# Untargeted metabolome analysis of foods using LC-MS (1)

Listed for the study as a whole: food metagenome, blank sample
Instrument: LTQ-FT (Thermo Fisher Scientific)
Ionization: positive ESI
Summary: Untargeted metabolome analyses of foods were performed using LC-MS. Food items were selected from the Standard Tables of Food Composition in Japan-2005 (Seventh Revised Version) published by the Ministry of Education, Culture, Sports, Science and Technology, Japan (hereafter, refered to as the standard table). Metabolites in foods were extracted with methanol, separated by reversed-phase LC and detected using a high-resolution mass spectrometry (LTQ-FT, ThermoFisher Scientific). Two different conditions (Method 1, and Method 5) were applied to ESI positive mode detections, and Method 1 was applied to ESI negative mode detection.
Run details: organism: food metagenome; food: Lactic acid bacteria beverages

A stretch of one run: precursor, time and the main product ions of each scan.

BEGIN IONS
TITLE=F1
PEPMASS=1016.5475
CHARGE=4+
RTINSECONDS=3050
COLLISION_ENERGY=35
970.359 14
979.804 63
988.296 13
997.854 8
1003.381 12
1057.653 10
1058.641 6
1197.764 9
1504.166 10
1504.991 18
1724.944 6
1868.932 24
1898.827 20
1901.668 7
1912.105 26
1922.974 24
1924.760 15
1935.716 100
1948.118 9
1960.139 7
1962.950 13
1969.228 21
1975.745 63
1977.083 58
1984.790 34
1985.945 16
1995.741 12
1998.935 40
END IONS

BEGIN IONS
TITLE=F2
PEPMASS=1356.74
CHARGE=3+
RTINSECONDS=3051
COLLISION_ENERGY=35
988.632 31
1035.596 29
1057.618 22
1228.733 57
1311.856 40
1312.627 45
1337.811 35
1339.918 69
1496.209 28
1504.034 21
1504.718 37
1505.465 26
1877.659 26
1898.129 30
1936.392 25
1943.035 30
1956.120 21
1959.388 32
1962.098 62
1969.886 20
1971.271 41
1972.710 47
1978.871 40
1980.563 65
1985.279 100
1991.592 20
1995.878 33
1999.555 38
END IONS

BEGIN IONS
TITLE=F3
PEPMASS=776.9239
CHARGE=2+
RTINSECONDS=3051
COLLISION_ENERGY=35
447.029 15
475.349 15
496.466 73
534.405 19
549.918 10
653.425 53
686.033 35
700.847 14
702.589 31
730.578 6
737.073 19
761.628 100
764.126 10
822.718 4
874.880 22
908.762 11
1057.561 99
1061.532 17
1078.426 41
1302.067 37
1304.203 10
1332.341 9
END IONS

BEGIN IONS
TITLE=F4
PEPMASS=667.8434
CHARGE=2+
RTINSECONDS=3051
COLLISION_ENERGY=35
244.126 7
341.260 57
373.945 2
405.902 3
479.292 3
488.324 9
594.776 3
599.486 3
617.469 8
619.382 15
647.964 7
648.899 4
673.412 2
698.237 38
716.330 61
718.422 10
770.773 3
786.644 3
835.352 3
847.220 23
916.534 3
976.549 7
994.294 100
1013.467 16
1040.083 3
1068.554 3
1155.387 6
1166.438 3
END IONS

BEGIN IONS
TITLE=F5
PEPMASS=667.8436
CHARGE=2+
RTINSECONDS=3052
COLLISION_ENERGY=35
244.248 3
323.055 2
341.264 49
488.401 19
585.507 2
613.795 2
617.378 16
619.262 26
625.510 4
650.185 3
691.491 3
698.263 35
716.237 37
718.345 10
743.751 7
786.360 4
829.735 2
847.505 54
870.904 2
916.553 5
948.744 5
965.626 2
976.667 6
994.374 100
1013.486 25
1091.708 3
END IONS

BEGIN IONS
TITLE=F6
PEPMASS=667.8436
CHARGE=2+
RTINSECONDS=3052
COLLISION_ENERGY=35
244.176 5
341.225 83
342.255 7
488.358 18
489.387 4
507.523 5
599.421 3
617.390 9
619.249 36
620.359 4
650.300 3
673.448 3
698.302 42
699.476 6
716.262 58
717.383 8
718.415 6
847.293 34
848.370 9
916.717 3
976.459 7
977.383 4
993.781 8
994.401 100
995.337 31
1013.447 13
1014.580 10
1091.473 3
END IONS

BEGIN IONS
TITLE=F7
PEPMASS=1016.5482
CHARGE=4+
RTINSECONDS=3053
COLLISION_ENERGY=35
970.740 8
980.120 13
989.013 10
1003.696 10
1505.603 8
1881.612 87
1902.803 9
1903.858 22
1924.486 30
1935.465 16
1937.849 7
1949.413 16
1950.626 8
1952.492 100
1963.438 8
1965.797 40
1969.254 7
1975.126 60
1976.105 18
1978.634 10
1983.185 37
1985.342 33
1987.140 45
1989.832 17
1991.138 7
1993.986 7
1996.945 9
1997.800 11
END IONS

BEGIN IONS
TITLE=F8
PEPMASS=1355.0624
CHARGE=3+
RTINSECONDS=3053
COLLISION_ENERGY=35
988.561 13
1035.781 13
1228.770 12
1311.709 11
1312.915 11
1338.583 8
1339.769 17
1495.937 18
1504.753 16
1863.202 20
1894.546 8
1908.329 10
1932.244 21
1936.380 12
1941.127 46
1941.775 45
1950.125 31
1958.693 11
1964.043 20
1969.692 13
1971.620 10
1972.788 11
1978.420 54
1982.236 25
1986.306 9
1989.434 100
1990.120 29
1992.386 19
END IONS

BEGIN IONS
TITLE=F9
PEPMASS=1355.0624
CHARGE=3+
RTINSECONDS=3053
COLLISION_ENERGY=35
1519.250 4
1806.232 3
1824.528 8
1831.187 11
1875.623 5
1886.462 8
1896.848 7
1916.108 11
1922.374 3
1926.784 24
1942.379 3
1946.504 18
1948.910 9
1954.021 39
1956.265 10
1965.919 18
1966.952 3
1967.924 19
1975.882 8
1976.740 6
1977.678 8
1980.029 15
1983.338 64
1986.675 100
1993.709 4
1995.995 23
1997.705 15
1999.891 9
END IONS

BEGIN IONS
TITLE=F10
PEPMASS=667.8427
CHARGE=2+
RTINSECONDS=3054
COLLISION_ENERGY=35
244.254 7
341.232 55
401.077 3
459.420 2
470.282 3
488.468 20
554.919 3
583.574 3
619.087 27
622.052 5
650.306 2
672.197 3
673.688 3
698.422 28
716.067 31
716.706 14
783.597 2
799.449 4
800.084 3
847.210 34
871.200 3
932.956 9
994.456 100
995.582 6
1013.657 21
1073.367 4
1091.536 7
1111.417 6
END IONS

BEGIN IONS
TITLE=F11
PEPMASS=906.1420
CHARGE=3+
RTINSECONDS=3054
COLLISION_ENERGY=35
743.604 7
929.244 3
985.669 3
987.587 15
1149.124 5
1149.845 4
1213.232 8
1256.948 6
1787.630 3
1874.411 3
1900.091 3
1904.438 3
1921.369 8
1938.826 3
1941.281 18
1946.122 3
1946.822 9
1948.879 4
1961.821 3
1966.646 7
1968.511 4
1977.004 7
1979.203 17
1990.097 100
1991.416 9
1994.316 28
1998.315 3
1999.896 23
END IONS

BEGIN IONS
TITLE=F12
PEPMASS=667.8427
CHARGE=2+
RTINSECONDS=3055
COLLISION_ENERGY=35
341.247 53
342.381 5
488.319 14
489.347 2
498.396 3
507.442 10
526.626 4
585.475 3
603.301 4
617.133 10
619.256 27
620.256 8
650.304 2
652.309 2
673.513 2
698.265 43
699.456 5
716.214 41
717.147 9
847.433 28
848.425 7
976.204 6
994.398 100
995.636 22
1013.586 17
1014.448 2
1202.086 3
1210.646 3
END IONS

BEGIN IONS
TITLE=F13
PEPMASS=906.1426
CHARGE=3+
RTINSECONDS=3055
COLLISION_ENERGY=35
743.401 20
929.289 8
978.994 14
987.452 26
988.131 21
1036.241 12
1149.029 11
1149.952 16
1213.413 30
1257.124 7
1812.029 51
1872.375 21
1875.433 9
1903.471 7
1927.653 8
1939.161 13
1947.313 10
1951.569 49
1953.910 20
1954.752 9
1963.737 23
1974.674 68
1985.726 11
1987.204 10
1988.859 40
1990.543 100
1992.465 93
1995.602 31
END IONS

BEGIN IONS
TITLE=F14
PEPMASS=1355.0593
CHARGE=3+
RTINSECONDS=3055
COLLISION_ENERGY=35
1390.649 27
1812.090 37
1842.049 33
1845.019 28
1873.393 85
1874.754 22
1883.990 33
1925.343 32
1926.678 25
1931.576 100
1938.693 76
1939.461 23
1948.194 44
1949.144 31
1956.688 31
1958.089 26
1960.455 30
1968.102 24
1968.983 23
1980.605 30
1981.471 80
1982.513 62
1985.952 78
1989.451 23
1990.438 33
1994.875 25
1996.027 37
1999.277 35
END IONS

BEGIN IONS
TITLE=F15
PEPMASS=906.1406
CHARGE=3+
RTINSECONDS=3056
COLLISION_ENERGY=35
743.466 4
987.453 5
1213.670 4
1256.778 4
1878.932 12
1889.991 6
1901.262 6
1914.117 16
1917.622 11
1918.940 20
1950.789 7
1958.487 10
1964.255 49
1968.417 12
1969.503 15
1970.596 8
1973.143 6
1973.961 11
1974.908 4
1978.189 24
1980.117 6
1984.422 7
1985.591 27
1989.368 4
1992.475 6
1993.993 25
1995.277 14
1998.849 100
END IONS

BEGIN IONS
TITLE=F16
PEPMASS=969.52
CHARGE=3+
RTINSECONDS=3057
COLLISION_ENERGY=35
919.250 20
924.310 33
938.336 20
1032.721 23
1057.692 25
1058.692 20
1835.894 34
1856.543 34
1862.772 100
1873.964 58
1917.208 32
1918.198 72
1919.602 43
1941.130 18
1941.818 98
1947.960 75
1957.253 26
1964.672 23
1966.406 69
1968.226 19
1974.187 19
1982.316 97
1987.970 65
1989.710 34
1990.964 65
1995.073 19
1996.304 47
1996.940 19
END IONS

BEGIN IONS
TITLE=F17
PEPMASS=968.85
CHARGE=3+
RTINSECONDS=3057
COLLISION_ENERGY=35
924.072 11
1044.844 8
1862.376 19
1881.995 13
1886.378 12
1909.679 12
1911.264 63
1912.497 52
1920.232 8
1930.228 15
1932.778 16
1940.194 86
1943.121 12
1951.113 8
1957.688 19
1960.799 18
1963.683 25
1965.724 12
1966.435 25
1974.814 9
1980.837 14
1981.753 16
1983.941 10
1986.588 100
1991.459 22
1993.411 33
1994.055 13
1997.967 12
END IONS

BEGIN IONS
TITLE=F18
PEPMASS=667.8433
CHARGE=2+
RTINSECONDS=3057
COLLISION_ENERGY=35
244.193 7
341.269 78
488.461 18
489.168 3
526.248 6
590.053 7
600.212 2
602.342 3
617.145 11
619.097 36
624.946 7
633.125 6
673.635 2
698.278 31
698.924 5
716.362 34
717.757 8
718.468 4
743.563 3
829.523 9
847.443 48
848.214 3
994.358 100
995.376 57
1013.531 15
1014.301 3
1073.722 5
1091.481 3
END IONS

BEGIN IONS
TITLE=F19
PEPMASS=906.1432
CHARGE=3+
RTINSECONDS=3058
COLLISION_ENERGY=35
743.584 12
882.662 8
987.529 12
1213.027 8
1783.516 11
1873.068 68
1879.897 9
1904.175 26
1907.876 11
1912.963 21
1914.748 9
1936.865 19
1942.739 12
1946.805 33
1948.321 53
1951.921 18
1953.994 16
1956.601 9
1962.820 15
1966.080 42
1966.808 9
1981.034 34
1982.463 8
1983.300 9
1989.280 100
1991.046 75
1991.739 23
1995.875 20
END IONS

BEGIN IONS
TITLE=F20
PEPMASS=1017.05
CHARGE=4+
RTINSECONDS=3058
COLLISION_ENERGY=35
988.229 2
1789.174 6
1861.480 6
1882.311 18
1895.951 4
1906.706 4
1914.119 3
1921.013 3
1934.252 3
1942.620 8
1946.686 7
1949.799 4
1954.951 11
1957.373 7
1966.507 50
1970.103 4
1972.346 29
1975.454 3
1976.349 11
1978.506 3
1980.981 25
1984.307 3
1987.605 3
1990.783 100
1993.305 20
1995.660 16
1996.666 3
1998.698 3
END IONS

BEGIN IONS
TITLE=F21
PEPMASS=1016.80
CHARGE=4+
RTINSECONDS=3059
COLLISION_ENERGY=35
1807.904 9
1854.846 11
1868.717 7
1895.474 4
1903.959 34
1908.783 7
1914.039 31
1917.039 8
1919.225 4
1921.328 8
1925.126 4
1931.940 9
1933.791 5
1936.107 6
1943.212 8
1945.662 4
1947.126 13
1957.480 7
1958.695 3
1962.038 21
1969.006 38
1980.975 5
1982.553 34
1983.393 4
1989.533 10
1990.411 16
1993.821 18
1999.003 100
END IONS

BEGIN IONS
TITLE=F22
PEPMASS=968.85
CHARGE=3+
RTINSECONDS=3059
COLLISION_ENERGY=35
1901.561 38
1902.194 100
1911.246 8
1944.642 12
1949.469 22
1953.143 51
1954.307 24
1957.293 16
1959.121 9
1962.850 13
1967.142 10
1970.387 30
1971.899 31
1974.182 28
1975.098 9
1978.335 41
1979.038 14
1982.269 7
1984.906 6
1985.980 31
1988.715 14
1989.883 12
1992.047 19
1993.960 29
1994.616 20
1995.639 18
1996.329 11
1997.964 6
END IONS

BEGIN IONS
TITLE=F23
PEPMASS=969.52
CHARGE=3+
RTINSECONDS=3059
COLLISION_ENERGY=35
815.400 22
913.387 18
919.209 26
924.326 46
925.178 23
1033.668 27
1045.572 25
1057.664 31
1058.807 37
1880.966 28
1889.418 19
1921.941 23
1926.619 19
1927.659 24
1939.858 18
1949.374 24
1951.679 72
1953.142 22
1957.828 30
1968.514 20
1970.034 22
1984.407 17
1986.304 18
1988.307 25
1993.794 61
1995.318 39
1997.329 52
1998.614 100
END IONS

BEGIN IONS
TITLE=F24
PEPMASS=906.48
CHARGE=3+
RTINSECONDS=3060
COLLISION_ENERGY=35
743.455 11
887.825 13
987.558 41
1149.143 14
1213.266 11
1761.070 17
1859.383 49
1901.243 15
1913.836 33
1923.352 16
1945.365 12
1949.161 23
1956.569 22
1957.447 17
1961.926 12
1964.203 42
1965.973 100
1967.441 21
1970.563 84
1971.674 33
1975.540 22
1978.177 70
1982.919 22
1986.190 80
1987.101 32
1989.561 43
1995.301 59
1996.527 38
END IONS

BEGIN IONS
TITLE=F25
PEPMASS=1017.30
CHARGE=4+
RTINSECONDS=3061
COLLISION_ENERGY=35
946.323 11
1806.009 25
1850.166 15
1879.440 7
1891.940 24
1908.227 23
1910.819 8
1911.627 8
1914.034 12
1922.558 16
1931.155 78
1935.849 100
1946.936 17
1953.696 11
1954.949 16
1960.803 9
1966.493 19
1967.353 7
1969.140 50
1971.175 39
1972.463 10
1973.117 80
1976.567 11
1986.118 11
1987.006 15
1989.064 30
1990.723 46
1997.038 8
END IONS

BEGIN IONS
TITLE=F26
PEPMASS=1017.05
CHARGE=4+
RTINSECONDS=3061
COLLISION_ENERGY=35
1781.656 11
1871.517 17
1909.265 8
1914.589 11
1924.488 26
1929.018 15
1931.668 10
1932.269 19
1937.550 9
1948.705 8
1951.086 9
1955.308 79
1956.601 9
1959.468 16
1969.212 19
1971.491 28
1972.326 10
1974.866 14
1979.923 21
1981.166 41
1985.761 22
1989.281 26
1990.100 40
1991.224 24
1994.899 22
1996.396 100
1998.795 12
1999.604 51
END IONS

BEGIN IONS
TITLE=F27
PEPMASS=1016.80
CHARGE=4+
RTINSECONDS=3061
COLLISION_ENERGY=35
1752.638 12
1793.981 8
1812.974 11
1876.953 44
1880.355 9
1915.874 12
1923.957 100
1930.469 42
1933.285 29
1934.415 9
1940.176 10
1940.853 9
1948.048 46
1960.443 29
1964.293 8
1966.153 79
1972.138 93
1978.198 9
1979.517 19
1981.513 47
1985.935 85
1986.785 32
1987.461 17
1988.451 10
1989.545 24
1990.604 7
1991.945 9
1997.507 47
END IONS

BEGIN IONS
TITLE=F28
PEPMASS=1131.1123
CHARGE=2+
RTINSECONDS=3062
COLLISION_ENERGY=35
1799.289 7
1866.834 44
1881.071 15
1896.455 8
1909.796 8
1919.776 7
1935.990 63
1938.125 8
1938.873 23
1941.215 8
1943.319 51
1947.444 35
1948.849 27
1964.646 9
1966.201 75
1967.825 100
1973.536 12
1976.150 11
1977.473 30
1978.381 9
1984.542 13
1985.555 10
1988.729 8
1992.536 53
1994.418 37
1996.004 28
1997.598 19
1998.564 24
END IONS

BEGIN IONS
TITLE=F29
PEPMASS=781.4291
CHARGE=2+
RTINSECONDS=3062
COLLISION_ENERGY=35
423.152 6
452.364 9
478.407 8
575.481 6
613.970 5
634.543 10
664.504 8
688.432 77
689.552 5
693.104 8
697.965 31
698.666 7
707.038 100
716.311 5
729.667 5
751.678 7
856.156 5
874.467 69
875.533 13
898.621 24
926.659 4
988.986 5
1011.739 30
1012.842 6
1084.645 9
1139.806 36
1202.392 5
1226.619 14
END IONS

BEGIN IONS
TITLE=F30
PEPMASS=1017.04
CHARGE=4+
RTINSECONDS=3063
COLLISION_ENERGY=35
1827.160 17
1844.708 6
1872.073 7
1877.119 9
1890.568 9
1905.217 6
1909.474 5
1921.452 5
1927.607 41
1939.518 6
1950.135 6
1953.416 10
1957.621 6
1961.026 7
1964.232 7
1966.477 9
1975.911 46
1976.669 10
1978.622 20
1983.605 17
1984.371 7
1988.734 15
1989.399 15
1992.180 18
1994.304 100
1996.938 29
1997.868 10
1999.644 22
END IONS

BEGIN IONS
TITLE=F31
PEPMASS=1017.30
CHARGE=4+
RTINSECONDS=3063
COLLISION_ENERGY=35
979.465 9
983.663 14
1504.469 13
1806.697 12
1864.504 48
1882.268 8
1907.965 47
1913.739 92
1926.133 33
1931.422 25
1937.008 33
1943.898 8
1951.781 13
1957.199 56
1962.752 45
1964.545 11
1967.870 13
1973.862 74
1978.281 11
1983.647 13
1984.464 14
1989.846 16
1990.735 34
1991.573 8
1993.277 100
1996.284 10
1998.248 86
1999.775 96
END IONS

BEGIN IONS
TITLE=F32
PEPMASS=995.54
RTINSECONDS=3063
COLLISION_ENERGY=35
402.150 8
423.140 8
539.312 8
567.248 7
627.651 7
673.362 10
681.067 7
689.622 8
725.452 7
735.661 8
743.442 59
744.332 9
768.863 12
785.031 8
785.660 11
793.325 7
822.404 8
835.789 11
840.584 18
849.623 100
865.465 9
888.156 11
893.352 46
908.519 8
972.182 7
973.573 26
974.385 21
977.066 21
END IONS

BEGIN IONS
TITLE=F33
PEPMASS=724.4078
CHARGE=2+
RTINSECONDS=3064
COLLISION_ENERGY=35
274.147 11
364.483 9
423.214 18
533.380 8
551.244 23
574.402 100
575.361 39
576.819 9
577.469 9
627.173 25
636.263 39
641.106 57
649.937 71
650.571 34
664.253 18
706.831 12
715.518 8
784.554 26
874.411 90
875.458 49
897.600 60
898.731 31
1025.727 55
1026.597 31
1039.649 11
1084.718 10
1112.768 20
1113.893 14
END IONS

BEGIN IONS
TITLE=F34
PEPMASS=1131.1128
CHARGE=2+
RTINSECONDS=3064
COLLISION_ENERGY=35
1071.355 7
1264.688 16
1460.296 11
1525.799 10
1872.878 20
1886.657 40
1913.097 17
1915.162 16
1918.442 10
1920.023 12
1935.161 8
1936.037 48
1940.418 7
1946.485 100
1951.349 14
1957.598 36
1960.031 13
1963.357 9
1977.388 10
1978.493 27
1981.345 8
1983.606 30
1985.269 18
1986.958 9
1990.853 67
1994.931 7
1998.863 6
1999.740 14
END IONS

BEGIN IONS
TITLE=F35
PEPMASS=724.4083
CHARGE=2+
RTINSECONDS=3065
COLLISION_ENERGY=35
364.332 13
452.331 7
515.192 9
546.521 8
551.203 16
574.362 75
575.669 7
577.061 11
593.525 10
626.981 23
636.037 22
641.035 46
650.037 93
651.525 6
664.296 13
716.191 10
784.725 18
864.290 14
874.451 100
875.528 31
897.640 29
898.737 12
1025.654 43
1026.733 16
1084.598 7
1094.552 7
1112.728 44
1113.637 9
END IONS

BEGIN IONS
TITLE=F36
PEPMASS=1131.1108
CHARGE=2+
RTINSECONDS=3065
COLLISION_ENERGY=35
1017.247 8
1459.642 12
1460.479 10
1525.286 12
1526.087 17
1554.938 13
1818.823 14
1896.956 15
1901.326 9
1903.215 17
1935.952 50
1937.008 20
1940.228 26
1942.998 26
1950.028 20
1951.314 8
1958.944 9
1966.123 12
1972.281 17
1973.362 45
1977.123 14
1986.435 70
1991.838 51
1993.221 100
1994.527 23
1995.464 24
1997.953 9
1999.298 30
END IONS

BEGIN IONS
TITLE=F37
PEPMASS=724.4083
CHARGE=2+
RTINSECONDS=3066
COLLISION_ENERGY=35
449.330 11
514.213 10
551.260 26
574.487 68
575.395 38
576.376 14
577.331 13
627.102 27
635.988 16
636.699 24
641.122 49
641.951 13
649.837 39
650.678 31
664.270 9
707.363 11
784.507 16
785.374 14
874.521 100
875.428 28
897.667 49
898.756 12
1025.698 45
1026.761 28
1085.448 10
1113.026 16
1113.858 11
1299.019 14
END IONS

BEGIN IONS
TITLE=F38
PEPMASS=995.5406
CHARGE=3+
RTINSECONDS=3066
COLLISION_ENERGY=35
743.498 17
849.486 10
850.201 6
884.277 7
893.116 13
1083.065 5
1203.803 5
1246.742 22
1247.694 12
1431.777 7
1569.834 7
1835.851 14
1877.864 11
1897.191 5
1897.837 8
1900.874 7
1909.364 6
1933.268 5
1950.507 5
1953.641 10
1960.679 7
1961.696 11
1962.312 100
1975.388 6
1981.768 7
1988.067 6
1992.263 7
1993.582 11
END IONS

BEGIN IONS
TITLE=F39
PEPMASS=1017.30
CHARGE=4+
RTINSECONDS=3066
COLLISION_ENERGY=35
979.558 3
998.818 3
1736.891 3
1823.289 6
1854.173 4
1868.526 3
1880.817 6
1887.968 5
1900.588 3
1918.137 5
1931.327 4
1932.787 3
1942.949 4
1946.165 13
1958.138 3
1959.835 4
1961.401 4
1964.161 3
1967.258 7
1972.306 12
1974.927 3
1982.543 100
1987.952 6
1990.069 3
1991.257 21
1993.104 4
1996.396 17
1999.765 4
END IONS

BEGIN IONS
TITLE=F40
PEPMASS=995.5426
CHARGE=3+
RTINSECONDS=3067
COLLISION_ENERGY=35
743.579 6
849.749 7
893.380 6
957.963 4
960.699 4
974.559 4
1246.663 9
1247.763 5
1431.732 5
1803.498 5
1848.960 13
1881.619 12
1919.219 6
1920.944 4
1922.541 7
1925.246 80
1956.979 5
1968.186 4
1972.385 15
1976.293 18
1981.379 32
1985.272 29
1991.275 10
1993.147 100
1993.794 50
1996.634 9
1998.724 67
1999.728 26
END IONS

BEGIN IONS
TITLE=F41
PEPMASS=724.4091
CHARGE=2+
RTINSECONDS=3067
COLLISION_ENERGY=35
274.114 8
336.263 10
346.405 7
423.286 9
513.507 10
551.358 14
574.457 82
575.511 21
627.223 9
635.910 24
636.685 18
640.906 25
641.606 30
650.189 87
664.361 16
784.563 19
785.784 9
874.446 100
875.526 40
876.533 7
897.518 35
898.326 12
1025.723 36
1026.865 24
1027.754 7
1084.520 9
1112.559 25
1113.694 23
END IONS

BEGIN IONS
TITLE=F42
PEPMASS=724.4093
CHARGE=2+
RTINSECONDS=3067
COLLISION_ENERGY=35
274.110 17
336.241 6
364.329 12
533.271 11
551.291 17
574.390 81
575.556 11
584.580 7
593.518 5
626.831 7
636.220 26
640.949 50
641.609 27
649.950 59
650.668 24
664.236 15
706.793 6
784.424 18
874.435 100
875.565 15
897.643 49
898.532 11
1025.624 57
1026.698 23
1084.740 8
1094.660 6
1112.614 27
1113.786 8
END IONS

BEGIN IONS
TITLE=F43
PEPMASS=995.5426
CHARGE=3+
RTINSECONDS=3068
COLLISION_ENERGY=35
653.309 62
743.444 20
843.088 67
850.169 24
893.492 34
960.537 73
977.488 21
1032.581 49
1114.077 45
1166.281 23
1167.091 26
1195.685 22
1247.604 45
1300.590 61
1883.100 18
1886.232 26
1893.474 32
1923.992 27
1939.795 29
1947.458 21
1952.728 55
1968.800 27
1982.856 80
1984.291 100
1986.621 90
1991.046 46
1993.440 21
1996.886 52
END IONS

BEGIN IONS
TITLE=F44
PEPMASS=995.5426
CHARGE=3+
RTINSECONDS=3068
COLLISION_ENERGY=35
1203.882 3
1845.490 5
1859.793 4
1877.132 3
1884.070 17
1913.564 6
1914.896 18
1920.504 52
1922.618 5
1931.004 7
1931.901 13
1942.344 6
1950.433 11
1957.721 3
1958.954 4
1963.936 4
1966.207 75
1968.194 4
1973.003 12
1979.854 13
1982.396 9
1983.895 6
1987.870 14
1989.556 21
1991.764 32
1996.970 100
1998.353 28
1999.837 32
END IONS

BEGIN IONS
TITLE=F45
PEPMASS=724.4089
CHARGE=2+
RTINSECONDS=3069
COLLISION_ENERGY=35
364.322 10
452.607 8
497.092 11
513.603 9
551.271 11
574.449 83
575.464 7
584.466 11
593.718 15
603.386 5
627.159 27
641.106 43
641.964 10
649.953 47
650.828 17
664.369 8
714.494 5
784.597 8
829.198 9
870.129 8
874.382 100
875.584 15
897.675 27
898.637 16
1025.690 40
1026.832 13
1084.570 7
1112.732 10
END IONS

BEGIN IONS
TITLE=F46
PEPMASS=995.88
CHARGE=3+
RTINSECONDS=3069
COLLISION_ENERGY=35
743.542 20
744.618 22
842.964 32
849.622 25
958.228 23
960.401 46
1114.151 26
1246.704 67
1247.722 20
1300.759 24
1431.893 21
1809.654 45
1850.196 27
1911.187 51
1929.696 90
1931.966 42
1943.799 28
1954.967 72
1964.266 24
1974.947 53
1978.667 100
1980.378 22
1982.480 50
1986.018 39
1990.554 47
1992.800 49
1993.922 43
1997.742 44
END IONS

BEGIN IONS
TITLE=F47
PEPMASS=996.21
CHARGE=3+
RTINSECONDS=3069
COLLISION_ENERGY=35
653.406 48
843.126 51
960.512 90
1032.802 25
1114.042 18
1166.539 49
1247.739 36
1300.616 42
1829.269 31
1830.865 23
1846.089 54
1879.052 100
1910.574 27
1918.740 26
1954.824 35
1958.449 48
1959.843 25
1961.044 50
1961.988 24
1974.246 55
1983.691 26
1985.271 45
1987.375 33
1988.006 28
1988.985 18
1991.552 29
1992.603 49
1996.971 40
END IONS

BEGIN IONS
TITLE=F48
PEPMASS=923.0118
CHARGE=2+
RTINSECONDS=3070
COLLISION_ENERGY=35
550.409 15
607.425 14
704.986 23
766.714 6
807.903 27
850.559 8
864.457 100
865.524 5
886.640 6
904.736 9
905.777 9
1009.965 5
1015.873 4
1042.674 20
1051.034 6
1065.390 6
1121.150 6
1178.779 14
1238.845 11
1309.155 5
1404.827 44
1409.135 6
1614.850 41
1718.424 5
1788.335 51
1795.514 19
1822.376 60
1838.589 5
END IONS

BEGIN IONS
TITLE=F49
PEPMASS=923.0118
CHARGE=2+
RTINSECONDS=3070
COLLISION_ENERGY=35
324.216 3
437.201 4
441.364 3
550.226 12
607.453 5
646.565 4
704.944 22
742.440 8
751.354 4
794.127 3
802.954 14
803.579 3
807.948 25
808.803 4
850.654 3
864.504 100
865.664 5
1042.667 11
1065.765 6
1103.579 9
1178.795 6
1238.793 8
1239.782 2
1295.832 15
1296.860 2
1404.797 32
1614.882 31
1615.975 8
END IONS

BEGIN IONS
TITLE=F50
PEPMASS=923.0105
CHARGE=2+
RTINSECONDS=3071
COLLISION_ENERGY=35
437.261 16
607.460 5
674.348 10
704.858 30
705.582 10
730.406 7
751.613 8
803.290 22
807.862 45
864.477 100
865.198 22
889.711 15
1042.569 9
1103.729 17
1150.930 7
1179.073 8
1238.704 6
1295.743 14
1404.764 20
1614.884 41
1615.842 9
1675.745 11
1788.312 9
1804.406 14
1811.151 27
1821.074 26
1829.386 10
1845.339 7
END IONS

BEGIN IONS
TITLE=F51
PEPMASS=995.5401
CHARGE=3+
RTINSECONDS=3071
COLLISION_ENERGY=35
635.474 15
653.355 54
793.608 15
834.268 22
843.080 62
893.465 16
954.209 18
960.502 100
961.637 18
1032.573 40
1114.193 51
1166.829 58
1247.765 22
1300.648 59
1613.658 23
1805.561 16
1936.307 30
1937.586 78
1948.141 19
1962.783 41
1971.590 31
1976.179 72
1984.196 68
1985.846 68
1987.238 45
1994.598 15
1996.842 19
1999.618 37
END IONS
